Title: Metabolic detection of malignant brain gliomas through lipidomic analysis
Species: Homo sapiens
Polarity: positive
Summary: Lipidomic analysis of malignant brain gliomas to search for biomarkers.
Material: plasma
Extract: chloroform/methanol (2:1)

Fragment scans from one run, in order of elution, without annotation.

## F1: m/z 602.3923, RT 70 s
strong (>30%): 184.0735
medium (5-30%): 544.3406 125.0001 86.0971
weak (<5%): 545.3444 185.0771 104.1076 60.0817

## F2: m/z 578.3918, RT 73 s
strong (>30%): 184.0735
medium (5-30%): 520.3406 125.0001 86.0971
weak (<5%): 521.3442 502.3291 185.0772 104.1076 60.0817

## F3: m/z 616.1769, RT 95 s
strong (>30%): 616.1772 557.1642
medium (5-30%): 558.1664 499.1524 498.1507
weak (<5%): 556.1650 543.1504 497.1454 484.1342 309.2807 133.0861 104.1076 89.0604 59.0611

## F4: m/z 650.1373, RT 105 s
strong (>30%): 650.1366
medium (5-30%): 591.1266 527.1561 509.1454 497.1458 184.0741 91.9368 59.0614
weak (<5%): 555.1458 542.1407 511.1624 496.1403 309.2794 261.2367

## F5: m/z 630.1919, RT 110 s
strong (>30%): 630.1928 498.1505
medium (5-30%): 572.1804 571.1796 558.1675 557.1644 499.1544
weak (<5%): 497.1409 485.1375 484.1343 483.1295 219.1753 165.1281 59.0612

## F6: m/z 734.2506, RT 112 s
strong (>30%): 631.1956 630.1929
medium (5-30%): 571.1800 557.1638 498.1507
weak (<5%): 629.2029 616.1743 572.1830 558.1682 499.1552

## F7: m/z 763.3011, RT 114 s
strong (>30%): 630.1931
medium (5-30%): 631.1959 616.1779 571.1797 557.1645 498.1507
weak (<5%): 629.1957 617.1815 572.1824 558.1680 499.1555 89.0605

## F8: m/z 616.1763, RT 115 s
strong (>30%): 616.1774 557.1642 498.1509
medium (5-30%): 558.1671 499.1542
weak (<5%): 498.0769 497.1465 484.1343 483.1287

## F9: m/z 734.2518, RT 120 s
strong (>30%): 630.1930
medium (5-30%): 631.1963 571.1795 557.1642 498.1516
weak (<5%): 629.1947 616.1765 572.1835 558.1674 499.1573

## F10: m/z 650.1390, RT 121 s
strong (>30%): 650.1382 555.1497
medium (5-30%): 615.1688 614.1599 591.1270 556.1527 497.1398 496.1335 184.0746 59.0613
weak (<5%): 542.1428 532.1116 307.2644 91.9301

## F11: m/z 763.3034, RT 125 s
strong (>30%): 630.1929
medium (5-30%): 631.1973 616.1808 571.1805 558.1647 557.1652 498.1501 59.0613
weak (<5%): 629.1947 617.1767 572.1817 499.1525 102.1281 60.0646

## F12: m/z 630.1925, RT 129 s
strong (>30%): 630.1932
medium (5-30%): 571.1802 558.1664 557.1638 499.1548 498.1511
weak (<5%): 572.1857 497.1447 483.1291 104.1075 89.0607 59.0612

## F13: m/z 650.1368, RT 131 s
strong (>30%): 650.1386
medium (5-30%): 615.1663 614.1621 592.1287 591.1255 556.1528 555.1494 532.1113 497.1418 496.1352
weak (<5%): 542.1415 541.1338 533.1160 483.1286

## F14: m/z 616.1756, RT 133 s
strong (>30%): 616.1774 557.1642
medium (5-30%): 558.1697 499.1543 498.1514
weak (<5%): 497.1475 483.1242 464.0201 276.2626 104.1078 86.0969 79.9132 59.0612

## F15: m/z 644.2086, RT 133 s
strong (>30%): 644.2089 571.1801 498.1512
medium (5-30%): 572.1818 499.1549
weak (<5%): 557.1655 546.3546 517.5026 513.1761 497.1389 483.1284 353.0286 104.1077 59.0613

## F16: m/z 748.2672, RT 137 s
strong (>30%): 644.2089
medium (5-30%): 702.3642 645.2122 630.1929 616.1758 572.1793 571.1797 499.1575 498.1508 227.0681 127.0162
weak (<5%): 703.3580 557.1682 83.0500

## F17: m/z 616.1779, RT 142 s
strong (>30%): 616.1769 557.1642
medium (5-30%): 558.1664 499.1529 498.1512
weak (<5%): 497.1436 392.2758 270.3164 99.0264 89.0606 59.0611

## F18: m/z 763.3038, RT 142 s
strong (>30%): 644.2086 630.1931 571.1774
medium (5-30%): 645.2098 643.2148 631.1956 616.1741 557.1637 498.1503 59.0614
weak (<5%): 522.8436 499.1554 469.7109 64.0696

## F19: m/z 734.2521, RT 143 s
strong (>30%): 630.1930
medium (5-30%): 644.2037 631.1964 571.1766 557.1642 498.1506 59.0612
weak (<5%): 621.9568 616.1754 572.1777 499.1541 394.7512 102.0131 66.0312

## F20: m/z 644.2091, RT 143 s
strong (>30%): 644.2084 571.1797 498.1501
medium (5-30%): 572.1845 499.1558
weak (<5%): 497.1451 484.1376 483.1259 482.5011 353.0273 217.7685 167.0204 89.0605 59.0613

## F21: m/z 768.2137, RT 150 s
strong (>30%): 665.1579 664.1549
medium (5-30%): 628.1840 569.1637 496.1338 116.1440
weak (<5%): 650.1336 629.1810 591.1232 555.1436 479.1694 395.9899 360.8406 300.0684

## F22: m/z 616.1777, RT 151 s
strong (>30%): 616.1770 557.1643
medium (5-30%): 558.1666 499.1503 498.1507
weak (<5%): 518.4575 471.7742 192.8522 102.0093 89.0605 73.0291 59.0612 55.0106

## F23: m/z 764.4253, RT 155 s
strong (>30%): 764.4251 219.1744
medium (5-30%): 631.1977 630.1942 546.2590 328.0909 285.0858 242.0787 220.1787 203.1437
weak (<5%): 645.2091 557.1638 249.1424 59.0614

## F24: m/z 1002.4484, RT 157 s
strong (>30%): 664.1540
medium (5-30%): 665.1572 628.1774 605.1415 591.1243 569.1644 555.1487 496.1356
weak (<5%): 629.1815 592.1323 570.1676 556.1541 532.1134 497.1400

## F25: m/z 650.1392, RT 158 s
strong (>30%): 650.1379
medium (5-30%): 615.1638 614.1605 591.1251 556.1484 555.1483 532.1108 497.1411 496.1357 88.9788 59.0612
weak (<5%): 592.1219 542.1402 482.1209

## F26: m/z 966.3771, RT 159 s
strong (>30%): 704.1460 584.1878 497.1434
medium (5-30%): 966.3748 705.1484 686.1355 628.1945 606.1663 569.1655 555.1506 511.1592 498.1475 496.1376 482.1202

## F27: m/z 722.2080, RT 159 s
strong (>30%): 664.1537
medium (5-30%): 665.1554 662.1579 628.1803 605.1431 591.1266 569.1675 555.1495 496.1348 59.0614
weak (<5%): 663.1580 630.1971 629.1827 532.1108

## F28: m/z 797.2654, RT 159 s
strong (>30%): 665.1589 664.1535
medium (5-30%): 628.1761 605.1376
weak (<5%): 665.0689 629.1838 591.1259 569.1622 555.1486 532.1189 497.1358 496.1363 88.1129 59.0612

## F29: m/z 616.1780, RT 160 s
strong (>30%): 616.1774 557.1638 498.1507
medium (5-30%): 558.1657 499.1543
weak (<5%): 557.0739 497.1442 463.5463 372.0779 304.0217 59.0612 59.0224 51.0254

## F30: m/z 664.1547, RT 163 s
strong (>30%): 664.1539
medium (5-30%): 629.1804 628.1766 605.1413 591.1259 570.1676 569.1654 556.1527 555.1487 532.1110 497.1394 496.1347
weak (<5%): 606.1423 59.0611

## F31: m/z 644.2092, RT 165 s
strong (>30%): 644.2103 571.1771
medium (5-30%): 572.1854 499.1553 498.1496 59.0612
weak (<5%): 82.8725 65.9682

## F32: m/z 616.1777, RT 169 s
strong (>30%): 616.1774 557.1633
medium (5-30%): 558.1666 499.1562 498.1517
weak (<5%): 609.1938 497.1511 478.4021 442.4065 350.7072 113.9372 91.9357 77.0355 59.0612

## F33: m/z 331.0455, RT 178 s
strong (>30%): 331.0453 305.0656 287.0551 243.0654 225.0543 56.9656
medium (5-30%): 269.0454 261.0775 251.0340 199.0759 181.0650 164.0239 142.0170 128.0022

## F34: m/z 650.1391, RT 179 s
strong (>30%): 650.1372
medium (5-30%): 615.1769 614.1616 591.1239 555.1476 497.1486 496.1347 359.2719 284.9693 59.0613
weak (<5%): 483.1194 457.8931 325.7975 98.8993

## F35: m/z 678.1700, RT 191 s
strong (>30%): 678.1696 496.1361
medium (5-30%): 642.1885 605.1395 569.1642 533.1163 532.1140 497.1410
weak (<5%): 543.4952 173.1489 171.0033

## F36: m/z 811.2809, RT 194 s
strong (>30%): 679.1754 678.1702 116.1438
medium (5-30%): 754.7556 650.1364 642.1923 605.1443 569.1616 184.0740
weak (<5%): 119.9754 76.1043 69.9207 69.8875 59.0613

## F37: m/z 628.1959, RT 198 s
strong (>30%): 371.1019 355.0703 299.0622 285.0096 225.0432 223.0637 91.0580 73.0476 59.0612
medium (5-30%): 445.1211 372.1006 359.0272 297.0834 167.0557

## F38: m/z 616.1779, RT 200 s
strong (>30%): 616.1769 557.1639
medium (5-30%): 558.1647 498.1505 59.0613
weak (<5%): 499.1551 499.0849 497.1449 191.8088 148.9167 89.0076 88.1120

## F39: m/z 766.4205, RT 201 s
strong (>30%): 766.4182
medium (5-30%): 59.0613
weak (<5%): 544.1424 174.0576 142.1811 91.9362 86.0980

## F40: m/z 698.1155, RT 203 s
strong (>30%): 698.1143 662.1340 59.0612
medium (5-30%): 663.1443 656.1832 604.1296 603.1314 590.1146 589.1097 531.1038 530.1003 494.1170
weak (<5%): 465.7898 180.8745

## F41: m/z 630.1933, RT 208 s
strong (>30%): 630.1931
medium (5-30%): 572.1829 571.1812 557.1614 499.1562 498.1489 319.2260 59.0613
weak (<5%): 558.1653 359.7584 320.2299 278.3130 219.1746 91.0582

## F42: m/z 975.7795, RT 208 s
strong (>30%): 671.5403
medium (5-30%): 975.7809 672.5426 670.5439 327.2272
weak (<5%): 407.2960 328.2336

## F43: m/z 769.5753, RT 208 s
strong (>30%): 769.5746
medium (5-30%): 463.3200 429.2779 329.2432
weak (<5%): 666.1523 503.3143 464.3221 430.2804 428.2823 363.7133 343.2610 330.2493 91.9368 59.0612

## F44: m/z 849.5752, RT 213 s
strong (>30%): 350.1702 219.1743
medium (5-30%): 836.9442 569.3478 568.3408 403.8158 220.1794 163.1125 91.9295 59.0614
weak (<5%): 448.0870 212.1580 208.0195 171.8072

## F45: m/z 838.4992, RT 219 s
strong (>30%): 838.4957 402.1638 219.1745
medium (5-30%): 782.4266 781.4218 765.4337 764.4223 602.3165 546.2581 384.1532 285.0851 220.1774 203.1436 152.0071

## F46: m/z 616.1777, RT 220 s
strong (>30%): 616.1766 557.1627 498.1505
medium (5-30%): 279.2104 91.9362 59.0613
weak (<5%): 503.7471 62.0148

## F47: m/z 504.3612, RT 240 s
strong (>30%): 59.0613
medium (5-30%): 504.3607 459.3019 403.2390 347.1780 291.1155 235.0512
weak (<5%): 348.1815 102.1284 88.1127 57.0708

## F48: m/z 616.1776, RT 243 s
strong (>30%): 616.1760 557.1658 498.1512
medium (5-30%): 493.9785 337.7972 328.3924 270.7082 203.9659 71.9321 59.0614

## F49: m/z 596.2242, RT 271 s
strong (>30%): 299.0622 91.0580
medium (5-30%): 503.1075 371.1030 344.9770 300.0638 285.0098 281.0497 225.0429 223.0635 167.0556 149.0450 73.0476 59.0613

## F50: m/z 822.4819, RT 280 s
strong (>30%): 822.4834
medium (5-30%): 353.0263 184.0739
weak (<5%): 535.0831 219.1749 173.1207 86.0972 83.9198 80.9484

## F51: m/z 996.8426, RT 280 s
strong (>30%): 526.4836
medium (5-30%): 527.4871 316.2845 298.2740 280.2633 242.2489 91.9293
weak (<5%): 883.8538 475.1561 440.9429 250.2526 231.0282 179.8466 81.0709

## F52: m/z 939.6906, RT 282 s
strong (>30%): 493.3506 469.3296 184.0738
medium (5-30%): 494.3551 470.3355 327.2534 125.0010 86.0974
weak (<5%): 878.7922 847.0168 774.7614 305.8351 238.0527 127.1128

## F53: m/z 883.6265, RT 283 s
strong (>30%): 493.3498 413.2674
medium (5-30%): 494.3503 414.2706 327.2542 301.1415 184.0738 127.1122
weak (<5%): 635.5907 368.2574 349.2355 225.7607 189.0171 86.0970

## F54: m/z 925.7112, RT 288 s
strong (>30%): 493.3499
medium (5-30%): 494.3529 349.2346 327.2528 184.0722
weak (<5%): 871.0863 643.7769 440.9247 376.0503 267.9898 194.1392 130.9733 127.1119

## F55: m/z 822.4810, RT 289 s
strong (>30%): 822.4842 184.0735
medium (5-30%): 219.1751 125.0005 86.0971
weak (<5%): 733.9489 663.2956 335.7938 257.1516 212.2627 203.1445 185.0762 179.1081 152.0073

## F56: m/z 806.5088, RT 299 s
strong (>30%): 806.5058 219.1745 152.0068
medium (5-30%): 611.6212 588.3400 429.8426 370.1746 303.7128 281.7871 241.1556 220.0317 184.0732 146.8358 87.0443

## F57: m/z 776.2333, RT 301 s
strong (>30%): 371.1016 359.0287 355.0703 299.0620 285.0100 225.0431 91.0580 73.0476
medium (5-30%): 445.1207 429.0900 356.0708 223.0640 167.0555 149.0450

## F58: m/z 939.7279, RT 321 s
strong (>30%): 493.3503
medium (5-30%): 494.3534 469.3683 349.2346 327.2536 127.1122
weak (<5%): 689.2549 673.4924 580.7133 511.9441 328.2570 309.7702 184.0737 109.1019

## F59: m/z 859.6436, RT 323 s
strong (>30%): 413.2665
medium (5-30%): 469.3665 414.2698 301.1430 184.0738
weak (<5%): 616.5789 541.6980 95.9572 94.0113 93.0800 90.9797

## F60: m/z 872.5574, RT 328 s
strong (>30%): 184.0736
medium (5-30%): 872.5582 125.0001 86.0971
weak (<5%): 185.0781 104.1076 71.0739
